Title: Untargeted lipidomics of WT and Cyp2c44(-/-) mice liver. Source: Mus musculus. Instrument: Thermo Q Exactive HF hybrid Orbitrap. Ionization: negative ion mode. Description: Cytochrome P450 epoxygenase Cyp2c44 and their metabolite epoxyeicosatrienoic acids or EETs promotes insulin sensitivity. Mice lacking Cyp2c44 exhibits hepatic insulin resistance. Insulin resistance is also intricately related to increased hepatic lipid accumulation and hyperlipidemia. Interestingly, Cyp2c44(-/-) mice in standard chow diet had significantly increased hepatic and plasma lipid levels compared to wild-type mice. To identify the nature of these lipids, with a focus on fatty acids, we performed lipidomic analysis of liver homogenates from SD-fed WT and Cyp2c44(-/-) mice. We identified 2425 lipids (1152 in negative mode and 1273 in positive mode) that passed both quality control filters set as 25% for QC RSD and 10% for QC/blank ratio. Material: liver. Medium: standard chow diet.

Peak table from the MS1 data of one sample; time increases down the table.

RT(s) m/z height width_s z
344 285.2437 2.4e5 4 -
344 596.4245 2.3e5 8 -
344 483.3342 2.3e5 8 -
344 341.2334 2.1e5 9 -
344 601.4324 2.1e5 10 -
344 615.4462 2.1e5 6 -
344 424.3520 2.1e5 6 -
344 657.4583 2.1e5 7 -
344 543.3916 2.0e5 6 -
344 978.5217 1.8e5 26 -
344 405.2138 1.8e5 8 -
344 528.3991 1.8e5 13 -
344 842.4825 1.8e5 10 -
344 259.1553 1.6e5 20 -
345 578.3099 1.3e6 5 1
345 432.2794 1.2e6 4 -
345 257.2276 1.2e6 4 -
345 265.1482 1.0e6 5 -
345 564.3307 1.0e6 5 -
345 397.2600 9.9e5 4 -
345 473.2835 9.9e5 8 1
345 369.2051 9.2e5 4 -
345 497.3854 8.4e5 8 -
345 525.3812 7.2e5 8 1
345 413.3279 6.7e5 6 -
345 890.4682 6.5e5 9 1
345 469.3540 6.3e5 8 1
345 425.3282 6.2e5 9 1
345 403.1980 6.1e5 6 -
345 419.1930 5.8e5 5 -
345 413.3643 5.8e5 8 1
345 569.4062 5.7e5 6 -
345 387.2031 5.7e5 6 -
345 495.3699 5.6e5 8 1
345 389.1827 4.9e5 6 -
345 477.2347 4.9e5 6 -
345 431.2295 4.3e5 8 -
345 471.3699 4.2e5 10 -
345 293.1801 4.0e5 5 -
345 333.1559 4.0e5 6 -
345 309.1748 3.9e5 6 -
345 445.2084 3.9e5 6 -
345 327.2909 3.8e5 5 -
345 311.1696 3.8e5 3 -
345 639.4483 3.8e5 8 -
345 431.1927 3.7e5 6 -
345 581.4066 3.7e5 8 -
345 625.4298 3.6e5 6 -
345 325.1845 3.5e5 3 -
345 475.2195 3.4e5 6 -
345 594.3418 3.3e5 6 -
345 557.4057 3.3e5 6 -
345 461.2405 3.2e5 6 -
345 499.3655 3.1e5 6 -
345 375.2032 3.0e5 8 -
345 540.3997 3.0e5 6 -
345 447.1883 3.0e5 6 -
345 391.1623 2.9e5 6 -
345 425.2918 2.9e5 6 -
345 391.1988 2.8e5 6 -
345 333.1203 2.8e5 6 -
345 637.4335 2.8e5 8 -
345 397.2962 2.8e5 15 -
345 417.1388 2.8e5 4 -
345 399.1489 2.7e5 4 -
345 484.3731 2.7e5 19 -
345 695.4739 2.7e5 8 -
345 409.2967 2.6e5 8 -
345 359.2073 2.6e5 8 -
345 269.1397 2.3e5 10 -
345 597.4019 2.2e5 9 -
345 523.3656 2.1e5 13 -
345 473.2030 2.1e5 7 -
345 727.4998 2.1e5 5 -
345 671.4730 2.1e5 11 -
345 419.2289 2.0e5 6 -
345 489.2712 2.0e5 4 -
345 713.5206 2.0e5 9 -
345 517.2661 1.9e5 4 -
345 607.4226 1.9e5 11 -
345 642.4667 1.9e5 9 -
345 353.2709 1.9e5 8 -
345 681.4581 1.8e5 12 -
345 753.5156 1.7e5 8 -
345 357.2290 1.6e5 8 -
345 723.5063 1.6e5 12 -
346 443.3020 5.4e5 4 -
346 417.2865 5.1e5 4 -
346 580.3267 5.0e5 6 -
346 471.4062 4.1e5 8 -
346 534.3203 3.8e5 8 -
346 537.3809 3.5e5 8 -
346 580.3620 2.7e5 8 -
346 497.4206 2.6e5 8 -
346 635.4527 2.3e5 9 -
346 563.4310 2.0e5 8 -
346 442.3629 2.0e5 8 -
346 739.5369 1.8e5 6 -
346 437.3269 1.7e5 9 -
346 529.4117 1.7e5 6 -
347 439.2617 1.5e6 3 -
347 439.3798 9.5e5 5 -
347 390.3019 8.8e5 4 -
347 690.3988 6.6e5 10 1
347 491.3747 3.7e5 7 -
347 455.3386 3.6e5 9 -
347 657.4967 3.5e5 10 -
347 487.3199 2.1e5 7 -
347 859.4820 1.7e5 10 -
348 416.2656 4.7e5 3 -
348 381.2654 3.5e5 5 -
349 622.3345 5.7e5 4 -
349 667.3081 5.3e5 6 -
349 578.3454 2.6e5 4 -
351 785.4104 9.1e5 5 1
352 511.3051 4.6e5 6 -
352 489.2747 4.1e5 5 -
352 604.3260 3.3e5 7 -
352 590.3467 3.0e5 4 -
352 217.1083 2.6e5 32 -
352 412.1120 2.5e5 10 -
352 229.1448 1.8e5 16 -
352 231.1241 1.7e5 16 -
352 271.1917 1.6e5 16 -
353 352.2864 1.4e6 6 1
353 511.4009 1.4e6 6 1
353 231.0876 1.3e6 25 -
353 567.4266 1.2e6 11 1
353 283.1919 1.2e6 11 -
353 523.4010 1.1e6 10 1
353 509.3854 1.1e6 5 -
353 329.1613 1.1e6 5 -
353 331.1406 1.1e6 5 -
353 483.3696 1.0e6 6 -
353 289.1298 1.0e6 7 -
353 465.3588 1.0e6 5 1
353 403.1980 9.9e5 5 -
353 427.3435 9.8e5 6 1
353 345.1562 9.7e5 5 -
353 287.1142 9.7e5 7 -
353 539.3962 9.5e5 5 1
353 497.3857 9.5e5 6 1
353 311.1696 9.4e5 4 -
353 375.1669 9.3e5 5 -
353 273.1347 9.0e5 12 -
353 411.3124 8.9e5 5 -
353 557.4471 8.7e5 5 -
353 419.1931 8.6e5 5 -
353 315.1458 8.5e5 6 -
353 553.4117 8.4e5 6 1
353 389.1828 8.2e5 5 -
353 257.1034 8.2e5 12 -
353 597.4373 8.2e5 7 1
353 541.4119 8.1e5 5 -
353 359.1719 7.9e5 5 -
353 387.2035 7.8e5 5 -
353 317.1249 7.8e5 12 -
353 369.3016 7.7e5 5 -
353 373.1874 7.6e5 5 -
353 301.1298 7.6e5 5 -
353 441.3595 7.6e5 7 -
353 569.4427 7.5e5 6 -
353 361.1514 7.4e5 5 -
353 608.3207 7.3e5 5 -
353 293.1799 7.1e5 4 -
353 469.3540 7.1e5 6 -
353 285.0985 7.0e5 5 -
353 259.1189 7.0e5 85 -
353 317.1612 6.9e5 5 -
353 325.1850 6.9e5 4 -
353 381.3380 6.8e5 5 -
353 583.4217 6.7e5 7 1
353 309.1749 6.6e5 4 -
353 383.3173 6.5e5 5 -
353 422.1412 6.5e5 4 1
353 625.4682 6.5e5 7 -
353 299.1143 6.2e5 7 -
353 481.3542 6.2e5 6 -
353 387.1671 6.2e5 5 -
353 431.1928 6.2e5 4 -
353 623.4529 6.1e5 7 1
353 461.2404 6.0e5 5 -
353 431.2293 6.0e5 5 -
353 343.1406 6.0e5 5 -
353 433.2085 6.0e5 5 -
353 357.1564 5.8e5 5 -
353 373.1513 5.8e5 5 -
353 477.2347 5.8e5 4 -
353 485.3853 5.8e5 5 -
353 371.1719 5.7e5 5 -
353 341.2703 5.5e5 5 -
353 347.1357 5.4e5 5 -
353 313.1304 5.4e5 5 -
353 595.4218 5.4e5 6 -
353 299.1508 5.4e5 5 -
353 401.1824 5.4e5 5 -
353 527.3963 5.4e5 7 -
353 271.1190 5.3e5 12 -
353 255.0878 5.3e5 11 -
353 333.1202 5.3e5 4 -
